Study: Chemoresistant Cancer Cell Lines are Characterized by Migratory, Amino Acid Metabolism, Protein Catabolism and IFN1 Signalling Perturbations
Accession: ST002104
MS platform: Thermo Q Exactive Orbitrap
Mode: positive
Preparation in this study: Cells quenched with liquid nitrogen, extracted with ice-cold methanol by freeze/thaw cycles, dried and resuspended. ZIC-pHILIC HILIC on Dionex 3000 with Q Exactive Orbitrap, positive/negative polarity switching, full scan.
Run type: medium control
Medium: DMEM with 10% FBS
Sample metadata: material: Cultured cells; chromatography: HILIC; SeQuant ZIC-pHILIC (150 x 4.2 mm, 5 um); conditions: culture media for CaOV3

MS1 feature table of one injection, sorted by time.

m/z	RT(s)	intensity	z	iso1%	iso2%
240.7938	1784	7.9e5	-	-	-
106.9569	1784	7.6e5	-	-	-
144.9372	1785	3.9e6	-	-	-
351.2501	1785	1.1e6	-	-	-
268.9044	1785	9.7e5	-	-	-
391.2836	1785	7.2e5	-	-	-
426.7397	1786	7.7e5	-	-	-
340.7802	1786	7.1e5	-	-	-
146.9606	1788	3.4e6	-	-	-
144.9398	1788	1.7e6	-	-	-
233.9602	1788	7.0e5	-	-	-
147.0031	1789	2.7e6	-	-	-
145.8678	1792	7.2e5	-	-	-
235.9376	1793	1.3e6	-	-	-
420.7459	1793	8.4e5	-	-	-
195.1230	1793	8.0e5	-	-	-
147.0252	1794	1.6e6	-	-	-
702.4965	1795	7.7e5	-	-	-
326.8230	1795	7.6e5	-	-	-
145.0314	1799	1.7e6	-	-	-
387.2486	1799	8.1e5	-	-	-
214.0907	1800	8.4e5	-	-	-
391.2841	1801	7.8e5	-	-	-
383.2173	1801	7.2e5	-	-	-
132.9646	1802	7.8e5	-	-	-
106.9569	1802	7.2e5	-	-	-
513.6768	1802	7.1e5	-	-	-
426.7402	1802	6.7e5	-	-	-
144.9168	1803	7.3e5	-	-	-
146.9611	1805	1.5e6	-	-	-
144.9662	1806	2.1e6	-	-	-
133.9596	1807	9.3e5	-	-	-
144.9336	1809	2.1e6	-	-	-
420.7457	1810	9.0e5	-	-	-
145.0255	1812	2.4e6	-	-	-
146.9993	1813	2.1e6	-	-	-
144.9666	1814	2.6e6	-	-	-
145.0474	1814	8.4e5	-	-	-
702.4954	1814	7.9e5	-	-	-
235.8683	1815	6.6e5	-	-	-
129.9580	1816	7.4e5	-	-	-
315.8452	1820	7.6e5	-	-	-
272.2336	1820	7.5e5	-	-	-
144.9562	1821	1.3e6	-	-	-
291.0952	1821	8.8e5	-	-	-
240.7938	1821	8.0e5	-	-	-
235.9377	1822	1.3e6	-	-	-
233.9338	1822	8.6e5	-	-	-
400.2440	1822	8.2e5	-	-	-
326.8231	1822	6.9e5	-	-	-
145.0149	1823	6.5e5	-	-	-
420.7465	1824	7.2e5	-	-	-
146.9606	1825	2.4e6	-	-	-
233.8756	1825	8.5e5	-	-	-
233.9594	1825	7.2e5	-	-	-
147.0028	1826	2.6e6	-	-	-
147.0246	1826	9.3e5	-	-	-
331.1268	1827	9.7e5	-	-	-
419.7731	1828	8.5e5	-	-	-
511.6775	1828	7.1e5	-	-	-
145.0111	1830	7.0e5	-	-	-
133.9596	1831	7.2e5	-	-	-
513.6753	1832	9.1e5	-	-	-
326.8288	1833	7.1e5	-	-	-
356.2788	1834	6.8e5	-	-	-
105.9574	1835	7.4e5	-	-	-
146.9999	1836	2.2e6	-	-	-
702.4964	1836	9.8e5	-	-	-
233.9240	1837	1.1e6	-	-	-
146.9641	1838	1.1e6	-	-	-
515.2659	1839	9.4e5	-	-	-
195.1229	1839	7.5e5	-	-	-
326.8232	1839	7.5e5	-	-	-
147.0243	1840	7.5e5	-	-	-
146.9577	1842	1.7e6	-	-	-
144.9607	1843	3.8e6	-	-	-
595.6406	1844	7.7e5	-	-	-
503.7142	1846	7.9e5	-	-	-
351.7520	1846	6.8e5	-	-	-
145.0074	1846	1.5e6	-	-	-
257.1496	1846	8.2e5	-	-	-
146.9605	1847	1.8e6	-	-	-
472.3769	1847	7.5e5	-	-	-
147.0031	1848	2.8e6	-	-	-
144.9571	1848	2.3e6	-	-	-
145.0303	1848	2.3e6	-	-	-
144.1038	1848	8.6e5	-	-	-
233.9593	1848	8.2e5	-	-	-
145.0010	1854	3.5e6	-	-	-
419.7728	1854	8.5e5	-	-	-
144.9596	1857	2.2e6	-	-	-
326.8233	1857	6.8e5	-	-	-
233.9390	1864	1.1e6	-	-	-
702.4967	1866	6.8e5	-	-	-
144.9627	1868	3.6e6	-	-	-
145.0051	1868	3.4e6	-	-	-
146.9586	1868	1.9e6	-	-	-
147.0035	1868	1.5e6	-	-	-
419.7734	1869	9.3e5	-	-	-
145.0236	1870	9.3e5	-	-	-
505.7122	1870	6.8e5	-	-	-
144.1025	1871	8.4e5	-	-	-
420.7459	1871	7.8e5	-	-	-
351.7519	1872	6.7e5	-	-	-
418.7769	1873	6.5e5	-	-	-
144.9664	1876	2.6e6	-	-	-
146.9641	1876	1.1e6	-	-	-
233.9337	1876	8.7e5	-	-	-
129.9580	1876	6.9e5	-	-	-
276.7278	1881	7.6e5	-	-	-
145.0066	1882	3.6e6	-	-	-
340.2813	1882	6.5e5	-	-	-
144.1028	1884	1.1e6	-	-	-
145.8691	1884	1.1e6	-	-	-
387.2484	1885	8.4e5	-	-	-
209.1654	1886	7.0e5	-	-	-
233.9393	1887	1.0e6	-	-	-
420.7461	1887	7.7e5	-	-	-
146.9641	1887	1.1e6	-	-	-
147.0022	1889	2.1e6	-	-	-
144.9576	1889	1.9e6	-	-	-
249.1846	1889	7.4e5	-	-	-
331.1268	1890	6.5e5	-	-	-
391.2839	1894	8.5e5	-	-	-
351.7516	1896	7.6e5	-	-	-
146.9962	1903	2.1e6	-	-	-
145.0115	1905	8.0e5	-	-	-
